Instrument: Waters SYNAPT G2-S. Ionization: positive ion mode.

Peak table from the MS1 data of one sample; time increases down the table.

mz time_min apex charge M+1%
116.952 5.01 3.7e2 - -
309.935 5.01 3.4e2 - -
201.889 5.01 2.9e2 - -
457.203 5.09 2.1e3 - -
281.174 5.09 8.6e2 - -
371.205 5.09 7.0e2 - -
131.951 5.09 5.3e2 - -
214.986 5.09 4.8e2 - -
101.940 5.09 3.7e2 - -
194.929 5.09 3.6e2 - -
213.923 5.09 2.6e2 - -
443.098 5.15 2.5e3 - -
191.107 5.15 2.2e3 - -
149.097 5.15 1.9e3 - -
341.034 5.15 1.5e3 - -
163.112 5.15 1.2e3 - -
137.060 5.15 1.2e3 - -
196.976 5.15 6.7e2 - -
102.014 5.15 2.9e2 - -
193.132 5.15 2.5e2 - -
218.928 5.22 1.4e3 - -
158.962 5.22 9.5e2 - -
245.895 5.22 8.8e2 - -
370.224 5.22 6.6e2 - -
145.931 5.22 3.7e2 - -
197.911 5.22 2.6e2 - -
307.858 5.22 2.2e2 - -
305.100 5.28 2.3e3 - -
471.220 5.28 1.8e3 - -
453.173 5.28 1.2e3 - -
114.972 5.28 6.5e2 - -
192.949 5.28 4.5e2 - -
261.148 5.28 3.2e2 - -
291.156 5.28 2.8e2 - -
323.144 5.28 1.8e2 - -
112.956 5.34 1.0e3 - -
223.907 5.34 8.0e2 - -
427.153 5.34 7.2e2 - -
250.900 5.34 6.5e2 - -
181.933 5.34 5.4e2 - -
269.910 5.34 4.4e2 - -
124.957 5.34 3.4e2 - -
193.917 5.34 3.2e2 - -
190.933 5.42 1.8e3 - -
271.206 5.42 1.2e3 - -
159.957 5.42 1.2e3 - -
309.130 5.42 9.9e2 - -
191.941 5.42 6.9e2 - -
209.928 5.42 6.6e2 - -
318.226 5.42 4.6e2 - -
196.912 5.42 4.0e2 - -
174.128 5.42 2.8e2 - -
232.985 5.42 2.0e2 - -
223.095 5.48 1.8e3 - -
217.159 5.48 1.1e3 - -
254.024 5.48 8.6e2 - -
287.101 5.48 6.6e2 - -
245.076 5.48 5.1e2 - -
149.024 5.48 3.7e2 - -
110.009 5.48 3.4e2 - -
286.921 5.48 3.0e2 - -
207.066 5.48 2.5e2 - -
407.130 5.55 2.0e3 1 15
126.972 5.55 1.2e3 - -
141.959 5.55 1.2e3 - -
293.135 5.55 8.5e2 - -
142.967 5.55 7.3e2 - -
331.211 5.55 5.4e2 - -
282.221 5.55 3.9e2 - -
153.021 5.61 8.4e2 - -
179.064 5.61 4.1e2 - -
171.099 5.61 3.5e2 - -
346.259 5.61 3.3e2 - -
473.199 5.69 2.5e3 - -
225.146 5.69 1.4e3 - -
195.102 5.69 9.2e2 - -
316.211 5.69 6.4e2 - -
107.050 5.69 5.1e2 - -
345.188 5.75 1.8e3 - -
247.097 5.75 1.5e3 - -
415.157 5.75 6.4e2 - -
227.128 5.81 2.0e3 - -
425.142 5.81 2.0e3 - -
130.050 5.81 1.9e3 - -
211.133 5.81 1.5e3 - -
221.118 5.89 2.6e3 - -
486.233 5.89 2.5e3 - -
125.096 5.89 2.4e3 - -
467.188 5.89 2.0e3 - -
427.130 5.89 9.2e2 - -
274.093 5.89 6.6e2 - -
596.191 5.95 1.9e3 - -
227.143 5.95 1.7e3 - -
391.135 5.95 1.1e3 - -
236.167 5.95 8.7e2 - -
217.123 6.03 2.1e3 - -
229.124 6.03 1.9e3 - -
205.122 6.03 1.9e3 - -
411.200 6.03 1.9e3 - -
137.060 6.03 1.2e3 - -
283.208 6.03 1.2e3 - -
236.135 6.03 6.8e2 - -
499.215 6.09 2.4e3 - -
309.131 6.09 1.5e3 - -
265.143 6.09 1.4e3 - -
123.081 6.09 1.3e3 - -
159.081 6.09 1.2e3 - -
479.152 6.09 1.1e3 - -
255.157 6.09 7.8e2 - -
433.146 6.17 2.4e3 - -
121.065 6.17 2.4e3 - -
141.070 6.17 1.8e3 - -
333.241 6.17 1.3e3 - -
267.174 6.17 1.0e3 - -
280.158 6.17 8.3e2 - -
107.086 6.23 2.5e3 - -
233.154 6.23 2.1e3 - -
128.062 6.23 2.1e3 - -
379.174 6.23 1.9e3 - -
281.136 6.23 1.7e3 - -
143.086 6.23 1.5e3 - -
187.112 6.23 1.5e3 - -
263.127 6.23 1.5e3 - -
471.218 6.23 1.4e3 - -
215.107 6.23 1.3e3 - -
501.230 6.28 2.3e3 - -
351.142 6.28 1.9e3 - -
379.211 6.28 1.9e3 - -
155.086 6.28 1.8e3 - -
211.148 6.28 1.6e3 - -
179.107 6.28 1.6e3 - -
195.117 6.28 1.1e3 - -
142.078 6.28 7.0e2 - -
137.097 6.37 2.1e3 - -
383.167 6.37 2.0e3 - -
157.102 6.37 1.6e3 - -
165.070 6.37 1.4e3 - -
197.133 6.37 1.3e3 - -
495.219 6.37 1.2e3 - -
152.063 6.37 1.1e3 - -
395.240 6.37 1.0e3 - -
171.118 6.43 2.4e3 - -
118.066 6.43 2.3e3 - -
249.185 6.43 1.8e3 - -
232.997 6.43 1.7e3 - -
185.133 6.43 1.7e3 - -
259.132 6.43 1.7e3 - -
213.164 6.43 1.5e3 - -
427.193 6.43 1.5e3 - -
207.138 6.43 1.0e3 - -
463.192 6.51 2.2e3 - -
217.032 6.51 2.0e3 - -
439.157 6.51 1.9e3 - -
249.148 6.51 1.5e3 - -
351.214 6.51 1.5e3 - -
409.183 6.51 1.5e3 - -
129.070 6.51 1.4e3 - -
425.178 6.51 1.3e3 - -
322.201 6.51 1.1e3 - -
275.200 6.51 1.1e3 - -
231.175 6.51 1.1e3 - -
511.215 6.51 9.1e2 - -
215.143 6.51 8.0e2 - -
555.276 6.51 7.7e2 - -
551.246 6.51 7.0e2 - -
249.110 6.57 2.5e3 - -
401.215 6.57 2.3e3 - -
429.151 6.57 2.3e3 - -
529.261 6.57 2.2e3 - -
337.253 6.57 2.2e3 - -
349.198 6.57 2.1e3 - -
219.138 6.57 2.1e3 - -
349.163 6.57 2.0e3 - -
247.169 6.57 1.9e3 - -
163.112 6.57 1.8e3 - -
189.127 6.57 1.8e3 - -
243.139 6.57 1.7e3 - -
393.224 6.57 1.6e3 - -
351.178 6.57 1.5e3 - -
497.199 6.57 1.5e3 - -
259.168 6.57 1.5e3 - -
231.138 6.57 1.4e3 - -
209.133 6.57 1.4e3 - -
177.127 6.57 1.4e3 - -
307.153 6.57 1.3e3 - -
367.171 6.57 1.2e3 - -
173.097 6.57 1.1e3 - -
335.220 6.57 1.1e3 - -
361.162 6.57 1.0e3 - -
251.163 6.57 1.0e3 - -
383.204 6.57 8.9e2 - -
263.201 6.57 7.7e2 - -
261.146 6.65 2.4e3 - -
177.091 6.65 2.4e3 - -
277.216 6.65 2.1e3 - -
265.141 6.65 2.0e3 - -
245.154 6.65 2.0e3 - -
553.258 6.65 1.9e3 - -
229.158 6.65 1.3e3 - -
213.088 6.65 1.1e3 - -
291.158 6.65 1.0e3 - -
147.117 6.71 2.4e3 - -
433.183 6.71 1.6e3 - -
429.209 6.71 1.4e3 - -
335.184 6.71 9.6e2 - -
361.199 6.71 8.1e2 - -
193.122 6.77 2.5e3 - -
307.189 6.77 2.1e3 - -
149.133 6.77 2.0e3 - -
175.148 6.77 1.5e3 - -
175.112 6.77 1.4e3 - -
261.185 6.77 1.1e3 - -
513.229 6.77 9.7e2 - -
461.177 6.77 9.4e2 - -
373.199 6.77 5.8e2 - -
173.133 6.85 2.4e3 - -
305.174 6.85 1.8e3 - -
375.178 6.85 1.5e3 - -
325.198 6.85 1.3e3 - -
419.240 6.85 1.3e3 - -
287.164 6.85 1.1e3 - -
289.216 6.85 8.6e2 - -
319.190 6.91 2.5e3 - -
409.220 6.91 2.4e3 - -
309.204 6.91 2.3e3 - -
363.178 6.91 2.2e3 - -
195.138 6.91 2.2e3 - -
144.991 6.91 2.1e3 - -
509.235 6.91 1.9e3 - -
391.210 6.91 1.9e3 - -
427.232 6.91 1.5e3 - -
191.143 6.91 1.3e3 - -
347.183 6.91 1.3e3 - -
521.273 6.91 9.9e2 - -
291.194 6.91 9.8e2 - -
337.198 6.91 8.3e2 - -
243.212 6.91 7.4e2 - -
285.185 6.91 6.8e2 - -
233.190 6.99 1.2e3 - -
382.260 6.99 7.5e2 - -
417.224 6.99 5.1e2 - -
213.147 7.05 2.3e3 - -
194.118 7.05 8.1e2 - -
303.231 7.05 7.6e2 - -
523.252 7.05 5.8e2 - -
377.231 7.13 1.5e3 - -
537.266 7.13 1.1e3 - -
483.255 7.13 1.1e3 - -
319.227 7.13 1.0e3 - -
379.210 7.13 6.1e2 - -
253.217 7.13 4.8e2 - -
236.939 7.13 3.9e2 - -
339.268 7.18 2.5e3 - -
166.084 7.18 6.7e2 - -
257.225 7.18 5.1e2 - -
279.194 7.18 4.6e2 - -
321.205 7.18 4.3e2 - -
467.224 7.24 1.6e3 - -
455.263 7.24 1.2e3 - -
437.254 7.24 1.1e3 - -
493.241 7.24 9.7e2 - -
265.120 7.24 9.0e2 - -
459.199 7.24 7.3e2 - -
267.195 7.24 7.2e2 - -
191.180 7.24 5.5e2 - -
485.211 7.24 4.2e2 - -
308.208 7.32 8.4e2 - -
240.233 7.38 7.3e2 - -
277.177 7.38 4.5e2 - -
421.258 7.38 2.9e2 - -
226.159 7.38 2.6e2 - -
271.188 7.46 1.5e3 - -
517.237 7.46 1.0e3 - -
485.269 7.46 9.1e2 - -
481.277 7.46 8.0e2 - -
236.169 7.46 3.4e2 - -
419.205 7.52 1.7e3 - -
368.280 7.52 1.6e3 - -
293.212 7.52 6.6e2 - -
287.162 7.52 6.1e2 - -
470.242 7.52 5.4e2 - -
551.281 7.52 5.4e2 - -
165.128 7.52 4.3e2 - -
137.965 7.52 4.1e2 - -
463.265 7.52 2.5e2 - -
537.303 7.59 2.1e3 - -
497.271 7.59 1.3e3 - -
280.097 7.59 4.2e2 - -
261.143 7.59 2.4e2 - -
148.113 7.65 2.6e2 - -
301.140 7.65 2.5e2 - -
433.184 7.71 5.4e2 - -
178.124 7.71 2.6e2 - -
215.891 7.71 2.6e2 - -
228.270 7.79 2.0e3 - -
219.175 7.79 1.9e3 - -
140.993 7.79 4.7e2 - -
142.986 7.79 3.4e2 - -
449.286 7.79 2.3e2 - -
192.140 7.79 1.9e2 - -
115.965 7.84 2.4e3 - -
350.254 7.84 2.1e3 1 34
120.081 7.84 2.4e2 - -
332.096 7.84 1.7e2 - -
239.162 7.98 1.1e3 - -
259.167 7.98 3.5e2 - -
243.121 7.98 3.3e2 - -
142.990 7.98 2.1e2 - -
235.206 8.06 5.3e2 - -
245.150 8.06 2.5e2 - -
311.218 8.06 1.4e2 - -
307.188 8.12 2.1e3 1 24
381.262 8.12 1.0e3 - -
253.141 8.12 5.7e2 - -
112.967 8.12 3.7e2 - -
119.088 8.12 3.1e2 - -
140.995 8.17 5.6e2 - -
145.955 8.17 3.4e2 - -
116.972 8.17 3.4e2 - -
283.189 8.17 3.3e2 - -
104.954 8.17 2.7e2 - -
245.880 8.17 2.1e2 - -
331.209 8.17 2.0e2 - -
165.115 8.17 1.8e2 - -
436.345 8.25 8.2e2 - -
249.184 8.25 7.8e2 - -
367.246 8.25 7.0e2 - -
295.226 8.25 2.3e2 - -
163.099 8.25 2.3e2 - -
287.100 8.25 1.4e2 - -
236.167 8.31 4.1e2 - -
261.182 8.31 3.4e2 - -
215.890 8.31 3.1e2 - -
138.981 8.31 2.7e2 - -
121.103 8.31 2.6e2 - -
137.072 8.31 1.4e2 - -
315.195 8.39 1.3e3 - -
237.148 8.39 8.0e2 - -
393.224 8.39 4.8e2 - -
321.205 8.39 2.8e2 - -
175.133 8.39 2.6e2 - -
125.973 8.39 2.4e2 - -
301.179 8.39 1.9e2 - -
329.211 8.44 4.7e2 - -
385.179 8.52 1.1e3 1 20
132.056 8.52 5.0e2 - -
133.975 8.52 4.8e2 - -
401.151 8.52 4.4e2 - -
204.139 8.52 3.5e2 - -
133.931 8.52 2.6e2 - -
314.342 8.58 5.3e2 - -
293.209 8.58 4.9e2 - -
143.982 8.58 4.7e2 - -
193.131 8.58 4.0e2 - -
333.152 8.58 1.9e2 - -
335.220 8.64 1.5e3 - -
117.960 8.64 1.1e3 - -
100.511 8.64 8.9e2 - -
379.244 8.64 6.6e2 - -
163.076 8.64 6.1e2 - -
269.209 8.72 2.4e3 - -
282.279 8.72 1.1e3 - -
143.960 8.72 8.8e2 - -
383.312 8.72 7.1e2 - -
417.225 8.72 2.5e2 - -
353.173 8.72 2.4e2 - -
233.079 8.72 1.9e2 - -
621.274 8.72 1.9e2 - -
317.209 8.77 2.2e3 - -
313.236 8.77 1.7e3 - -
133.064 8.77 1.6e3 - -
279.193 8.77 7.3e2 - -
441.226 8.77 4.1e2 - -
271.190 8.77 2.8e2 - -
149.024 8.85 1.8e3 - -
318.124 8.85 4.0e2 - -
302.081 8.85 3.0e2 - -
333.095 8.85 2.1e2 - -
277.215 8.91 1.2e3 - -
508.385 8.91 5.8e2 - -
319.223 8.91 4.8e2 - -
167.987 8.91 3.3e2 - -
320.864 8.91 2.4e2 - -
167.058 8.91 2.3e2 - -
350.254 8.99 4.0e2 - -
414.264 8.99 3.5e2 - -
101.958 8.99 3.0e2 - -
128.958 8.99 2.2e2 - -
678.478 9.05 1.9e3 - -
321.240 9.05 8.3e2 - -
174.089 9.05 5.1e2 - -
108.069 9.05 2.2e2 - -
331.224 9.11 2.2e3 - -
313.214 9.11 2.1e3 - -
291.230 9.11 1.4e3 - -
343.222 9.11 7.1e2 - -
139.123 9.11 3.5e2 - -
221.116 9.11 2.4e2 - -
363.251 9.19 2.0e3 - -
550.430 9.19 1.6e3 1 50
